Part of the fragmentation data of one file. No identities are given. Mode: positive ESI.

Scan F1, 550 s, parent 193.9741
82.9334 7
102.0221 12
107.0010 5
112.0064 13
129.0206 5
130.0171 100
135.0444 8
141.9707 20
142.9785 15
148.0274 9
152.9625 4
153.0329 5
156.9575 4
170.9730 38

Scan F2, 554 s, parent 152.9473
84.0115 12
88.9903 11
102.0220 50
107.0010 22
112.0064 17
120.0327 8
125.0117 2
129.0206 2
130.0170 100
148.0274 8

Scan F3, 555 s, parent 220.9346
90.9767 100
100.0245 7
118.0351 11
136.0460 3
174.9379 6
179.9814 17
192.9486 5
197.9922 22
216.0025 5

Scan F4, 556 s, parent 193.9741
82.9334 6
102.0221 13
107.0010 5
112.0064 15
118.9546 5
129.0207 4
130.0170 100
135.0445 9
141.9706 21
142.9785 16
148.0274 9
152.9625 5
153.0327 6
170.9730 41

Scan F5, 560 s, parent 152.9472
84.0115 12
88.9903 11
102.0221 50
107.0010 23
112.0064 16
120.0328 8
129.0207 2
130.0171 100
148.0275 7

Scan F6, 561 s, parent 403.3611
80.9480 4
90.9767 19
220.9345 10
232.9287 2
266.9271 2
283.2636 29
284.2667 100
284.9381 2
288.9217 3
318.2345 2
334.9149 4
403.3615 34

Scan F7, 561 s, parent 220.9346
81.0700 2
90.9767 100
100.0244 7
118.0351 13
136.0457 3
174.9379 6
179.9814 16
192.9486 6
197.9922 21
216.0025 6

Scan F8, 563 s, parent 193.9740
82.9334 7
102.0221 14
107.0011 5
112.0064 16
129.0206 5
130.0171 100
135.0444 7
141.9707 19
142.9785 15
148.0275 9
152.9626 5
153.0326 5
156.9574 5
170.9731 39

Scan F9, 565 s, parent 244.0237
82.0139 9
100.0245 26
118.0351 4
179.9814 100
197.9922 51
202.9975 18
221.0077 5
226.1802 2
238.8835 3

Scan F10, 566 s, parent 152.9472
84.0115 13
88.9904 12
102.0221 49
107.0010 23
112.0065 17
120.0327 7
129.0205 3
130.0171 100
148.0275 8

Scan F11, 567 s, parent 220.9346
90.9768 100
100.0245 7
118.0351 10
136.0459 3
174.9379 7
179.9814 15
192.9492 5
197.9922 18
216.0028 5

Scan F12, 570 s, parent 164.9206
82.9334 10
118.9546 6
119.0192 3
141.9707 100
142.0351 5
164.9207 15

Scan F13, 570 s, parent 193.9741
82.9334 6
84.0115 4
102.0220 13
107.0010 5
112.0064 15
129.0206 5
130.0170 100
135.0444 7
141.9707 18
142.9784 14
148.0272 8
153.0328 6
156.9575 4
170.9729 31

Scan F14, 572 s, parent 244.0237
82.0139 9
100.0244 25
118.0350 4
179.9814 100
197.9921 55
202.9975 18
221.0077 5
238.8835 3

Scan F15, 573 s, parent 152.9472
84.0115 13
88.9903 11
102.0220 52
107.0010 22
112.0064 17
120.0327 8
129.0205 2
130.0170 100
148.0275 8

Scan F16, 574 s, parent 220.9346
90.9767 100
100.0244 6
118.0351 10
136.0459 3
174.9378 7
179.9813 13
192.9483 4
197.9920 22
216.0021 5

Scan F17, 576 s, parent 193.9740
82.9334 5
88.9904 4
102.0220 13
107.0010 5
112.0064 15
129.0208 5
130.0171 100
135.0444 6
141.9707 15
142.9784 11
148.0275 10
153.0327 5
170.9579 4
170.9730 26

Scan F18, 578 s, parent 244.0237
82.0139 8
100.0244 24
118.0351 4
161.9700 2
179.9814 100
197.9922 52
202.9975 19
221.0078 6

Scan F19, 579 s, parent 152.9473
84.0115 13
88.9903 12
102.0221 49
107.0010 22
112.0064 17
120.0327 7
125.0118 2
129.0204 3
130.0170 100
148.0274 8

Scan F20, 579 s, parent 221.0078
90.9767 100
100.0244 5
118.0351 12
136.0460 2
174.9380 7
179.9814 13
192.9489 5
197.9921 20
216.0024 5

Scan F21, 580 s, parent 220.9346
90.9767 100
100.0244 5
118.0352 11
136.0457 3
174.9379 8
179.9813 14
192.9490 5
197.9922 21
216.0022 7

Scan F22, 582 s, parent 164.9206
82.9334 10
101.0253 2
118.9546 6
119.0192 4
141.9707 100
142.0352 6
164.9207 19

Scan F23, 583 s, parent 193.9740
82.9334 5
84.0116 3
88.9904 4
102.0221 13
107.0010 5
112.0064 15
129.0207 5
130.0170 100
135.0444 6
141.9707 13
142.9785 12
148.0275 9
153.0328 7
170.9730 26

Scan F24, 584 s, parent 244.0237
82.0139 10
100.0244 26
118.0350 4
161.9698 2
179.9813 100
197.9921 50
202.9975 17
221.0077 5
226.1802 2

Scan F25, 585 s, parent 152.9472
84.0115 12
88.9903 11
102.0220 49
107.0010 23
112.0064 17
120.0327 7
125.0117 2
125.0381 2
129.0205 2
130.0170 100
148.0274 8

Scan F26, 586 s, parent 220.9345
90.9767 100
100.0245 5
118.0351 12
136.0459 3
174.9381 8
179.9814 13
192.9489 5
197.9922 20
216.0024 6

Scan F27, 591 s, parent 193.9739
82.9333 4
84.0115 4
102.0220 13
107.0010 5
112.0064 14
129.0206 5
130.0171 100
135.0444 7
141.9707 12
142.9784 10
148.0274 9
153.0327 7
170.9578 3
170.9729 23

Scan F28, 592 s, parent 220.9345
90.9767 100
100.0245 6
118.0351 12
136.0459 4
174.9380 9
179.9815 12
192.9488 6
197.9921 19
216.0022 6

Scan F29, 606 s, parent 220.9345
90.9767 100
100.0243 6
118.0350 10
136.0462 3
174.9380 8
179.9814 12
192.9493 5
197.9920 19
216.0025 5

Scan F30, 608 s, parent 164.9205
82.9334 9
83.0606 3
100.0245 2
101.0253 5
118.9546 6
119.0191 6
124.0872 3
141.9706 100
142.0351 13
164.9206 71

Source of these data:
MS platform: Q Exactive
Preparation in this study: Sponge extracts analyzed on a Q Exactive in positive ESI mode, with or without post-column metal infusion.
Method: positive mode, V/Ca/Mg infusion
Material: sponge extract
Project: 06102022 QE pos-mode
Tags: sponge, metal, halogen
